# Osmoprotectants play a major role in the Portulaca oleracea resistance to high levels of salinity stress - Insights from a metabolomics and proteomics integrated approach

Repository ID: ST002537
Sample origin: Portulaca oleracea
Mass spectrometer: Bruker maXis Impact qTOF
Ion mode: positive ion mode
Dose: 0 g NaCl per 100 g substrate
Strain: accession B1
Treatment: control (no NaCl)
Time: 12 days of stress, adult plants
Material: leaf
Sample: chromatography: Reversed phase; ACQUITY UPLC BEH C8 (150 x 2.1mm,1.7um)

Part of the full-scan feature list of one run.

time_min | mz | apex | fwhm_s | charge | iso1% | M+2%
6.33 | 720.527 | 8.8e2 | 5 | - | - | -
6.34 | 471.797 | 1.4e3 | 6 | - | - | -
6.34 | 816.651 | 1.2e3 | 21 | - | - | -
6.34 | 680.488 | 1.1e3 | 4 | - | - | -
6.34 | 719.858 | 1.0e3 | 31 | - | - | -
6.34 | 894.319 | 1.0e3 | 27 | - | - | -
6.34 | 1012.731 | 9.1e2 | 14 | - | - | -
6.34 | 952.695 | 9.1e2 | 20 | - | - | -
6.34 | 913.668 | 1.2e3 | 62 | - | - | -
6.35 | 932.680 | 1.0e3 | 13 | - | - | -
6.35 | 363.312 | 9.8e2 | 17 | - | - | -
6.35 | 325.202 | 9.2e2 | 9 | - | - | -
6.35 | 926.669 | 8.1e2 | 6 | - | - | -
6.36 | 424.898 | 1.3e3 | 200 | - | - | -
6.36 | 295.300 | 9.4e2 | 5 | - | - | -
6.37 | 990.722 | 7.8e2 | 4 | - | - | -
6.38 | 675.249 | 9.1e2 | 4 | - | - | -
6.39 | 367.114 | 8.1e2 | 9 | - | - | -
6.39 | 1013.230 | 1.1e3 | 60 | - | - | -
6.39 | 368.884 | 8.1e2 | 13 | - | - | -
6.40 | 803.585 | 1.1e3 | 12 | - | - | -
6.41 | 603.480 | 1.2e3 | 11 | - | - | -
6.41 | 299.260 | 9.8e2 | 29 | - | - | -
6.42 | 300.897 | 1.2e3 | 54 | - | - | -
6.42 | 308.195 | 9.2e2 | 15 | - | - | -
6.43 | 767.638 | 1.8e3 | 12 | - | - | -
6.43 | 972.042 | 9.4e2 | 21 | - | - | -
6.43 | 751.539 | 8.8e2 | 21 | - | - | -
6.43 | 433.334 | 8.8e2 | 5 | - | - | -
6.43 | 326.889 | 8.3e2 | 4 | - | - | -
6.44 | 914.002 | 1.5e3 | 2 | - | - | -
6.44 | 429.374 | 8.5e2 | 14 | - | - | -
6.45 | 751.632 | 1.8e3 | 12 | - | - | -
6.45 | 926.166 | 1.5e3 | 8 | - | - | -
6.45 | 810.083 | 9.8e2 | 4 | - | - | -
6.45 | 406.331 | 9.4e2 | 6 | - | - | -
6.45 | 623.034 | 8.8e2 | 15 | - | - | -
6.46 | 770.645 | 1.1e3 | 13 | - | - | -
6.47 | 306.895 | 1.1e3 | 54 | - | - | -
6.48 | 722.518 | 1.0e3 | 27 | - | - | -
6.48 | 681.164 | 1.0e3 | 3 | - | - | -
6.48 | 360.325 | 8.6e2 | 28 | - | - | -
6.48 | 431.243 | 8.1e2 | 3 | - | - | -
6.48 | 733.543 | 7.8e2 | 5 | - | - | -
6.49 | 766.633 | 1.6e3 | 14 | - | - | -
6.49 | 768.641 | 1.0e3 | 10 | - | - | -
6.49 | 661.816 | 9.4e2 | 7 | - | - | -
6.49 | 933.014 | 1.2e3 | 66 | - | - | -
6.50 | 383.368 | 1.0e3 | 6 | - | - | -
6.50 | 816.595 | 8.3e2 | 21 | - | - | -
6.50 | 765.620 | 8.0e2 | 15 | - | - | -
6.51 | 836.613 | 1.1e3 | 8 | - | - | -
6.51 | 313.276 | 8.1e2 | 7 | - | - | -
6.52 | 817.265 | 8.1e2 | 20 | - | - | -
6.53 | 489.808 | 1.2e3 | 4 | - | - | -
6.53 | 809.582 | 1.2e3 | 95 | - | - | -
6.53 | 700.555 | 1.0e3 | 9 | - | - | -
6.53 | 684.205 | 8.8e2 | 15 | - | - | -
6.54 | 354.285 | 1.1e3 | 30 | - | - | -
6.54 | 315.155 | 1.1e3 | 4 | - | - | -
6.54 | 558.251 | 9.4e2 | 15 | - | - | -
6.54 | 835.942 | 1.1e3 | 49 | - | - | -
6.54 | 308.195 | 1.0e3 | 22 | - | - | -
6.54 | 661.506 | 9.7e2 | 16 | - | - | -
6.54 | 642.804 | 9.0e2 | 13 | - | - | -
6.54 | 787.674 | 7.8e2 | 10 | - | - | -
6.55 | 747.611 | 1.3e3 | 14 | - | - | -
6.55 | 720.193 | 1.1e3 | 35 | - | - | -
6.55 | 331.924 | 8.8e2 | 10 | - | - | -
6.55 | 739.206 | 8.8e2 | 12 | - | - | -
6.55 | 991.055 | 8.2e2 | 17 | 3 | 92 | -
6.55 | 623.455 | 7.9e2 | 9 | - | - | -
6.56 | 1012.731 | 1.1e3 | 4 | - | - | -
6.57 | 955.187 | 9.8e2 | 21 | - | - | -
6.57 | 925.665 | 9.4e2 | 26 | - | - | -
6.57 | 855.290 | 8.2e2 | 29 | - | - | -
6.58 | 388.255 | 1.1e3 | 90 | - | - | -
6.58 | 308.195 | 1.0e3 | 22 | - | - | -
6.58 | 932.682 | 9.3e2 | 5 | - | - | -
6.58 | 367.115 | 8.8e2 | 14 | - | - | -
6.59 | 952.361 | 9.6e2 | 53 | - | - | -
6.59 | 914.001 | 8.2e2 | 14 | - | - | -
6.59 | 693.498 | 8.2e2 | 16 | - | - | -
6.59 | 501.523 | 8.0e2 | 3 | - | - | -
6.59 | 766.643 | 1.1e3 | 3 | - | - | -
6.59 | 315.158 | 9.8e2 | 9 | - | - | -
6.59 | 1010.738 | 9.4e2 | 37 | - | - | -
6.59 | 723.019 | 7.9e2 | 7 | - | - | -
6.60 | 545.459 | 1.2e3 | 13 | - | - | -
6.60 | 797.582 | 1.1e3 | 35 | - | - | -
6.60 | 810.082 | 8.6e2 | 10 | - | - | -
6.61 | 330.177 | 8.1e2 | 4 | - | - | -
6.61 | 295.300 | 8.0e2 | 6 | - | - | -
6.61 | 747.801 | 7.9e2 | 6 | - | - | -
6.62 | 751.539 | 8.2e2 | 18 | - | - | -
6.62 | 383.367 | 8.2e2 | 2 | - | - | -
6.63 | 438.380 | 1.2e3 | 12 | - | - | -
6.63 | 324.154 | 1.1e3 | 28 | - | - | -
6.64 | 341.306 | 1.2e3 | 14 | - | - | -
6.64 | 409.383 | 9.6e2 | 10 | - | - | -
